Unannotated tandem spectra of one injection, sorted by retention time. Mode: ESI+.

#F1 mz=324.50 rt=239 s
strong (>30%): 132.1010 136.0745 165.0544 176.0645 182.0809 203.0510 204.0621 226.0441 242.0184 301.1413

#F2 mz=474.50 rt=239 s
strong (>30%): 147.0658 207.0336 221.0852 226.0449 281.0498 341.0177 342.0148 429.0895 445.1172
medium (5-30%): 343.0187

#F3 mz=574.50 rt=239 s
strong (>30%): 192.0431 221.0780 226.0415 242.0166 257.9946 551.4819 562.9952
medium (5-30%): 196.8638 554.4431 557.0931

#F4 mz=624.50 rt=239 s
strong (>30%): 355.0687 610.1888 611.1910 612.1849
medium (5-30%): 221.0828 226.0457 356.0699 357.0722 613.1840 614.1868

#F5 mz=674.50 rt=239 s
strong (>30%): 242.0168 341.0170 342.0201 355.0690 367.9661 429.0922 430.0880 431.0766 655.4745
medium (5-30%): 671.3260

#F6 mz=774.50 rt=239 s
strong (>30%): 226.0441 242.0149 257.9926 754.7852 758.2263 759.2243 760.2347 763.9693
medium (5-30%): 281.0501 763.6492

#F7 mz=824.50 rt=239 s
strong (>30%): 112.8954 114.8912 242.0253 355.0672 551.5022 601.8466 631.7365 637.7637 728.8768 810.7192

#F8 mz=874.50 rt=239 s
strong (>30%): 242.0149 577.5324 579.5150 603.5318 605.5255 850.8265 862.7679 864.8066 872.7349 872.8239

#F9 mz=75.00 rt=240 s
strong (>30%): 59.0482 60.0427
medium (5-30%): 51.0216 53.0007 55.0518 56.0486 61.0342 65.0391 69.0417 70.0648

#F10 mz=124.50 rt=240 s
strong (>30%): 58.0657 86.0970 91.0544 118.0870
medium (5-30%): 59.0494 65.0387 69.0707 70.0660 73.0650 119.0495

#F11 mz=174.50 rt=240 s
strong (>30%): 91.0547 119.0498 123.0446 136.0763 165.0556
medium (5-30%): 77.0394 95.0503 137.0789 147.0446 162.1132

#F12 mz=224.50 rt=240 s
strong (>30%): 149.0220 203.0524 204.0613 205.1582 219.1730 220.1802
medium (5-30%): 129.0689 142.0854 176.0642 206.1614

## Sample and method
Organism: Homo sapiens
Acquired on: TripleTOF 5600+
Study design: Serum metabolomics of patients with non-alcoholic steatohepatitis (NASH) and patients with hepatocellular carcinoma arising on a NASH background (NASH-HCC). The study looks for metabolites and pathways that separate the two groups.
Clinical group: NASH with hepatocellular carcinoma
Method: SWATH positive mode
Material: serum
Study: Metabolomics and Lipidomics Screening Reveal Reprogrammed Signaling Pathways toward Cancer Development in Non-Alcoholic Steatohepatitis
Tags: NASH, HCC, Cancer, Metabolomics
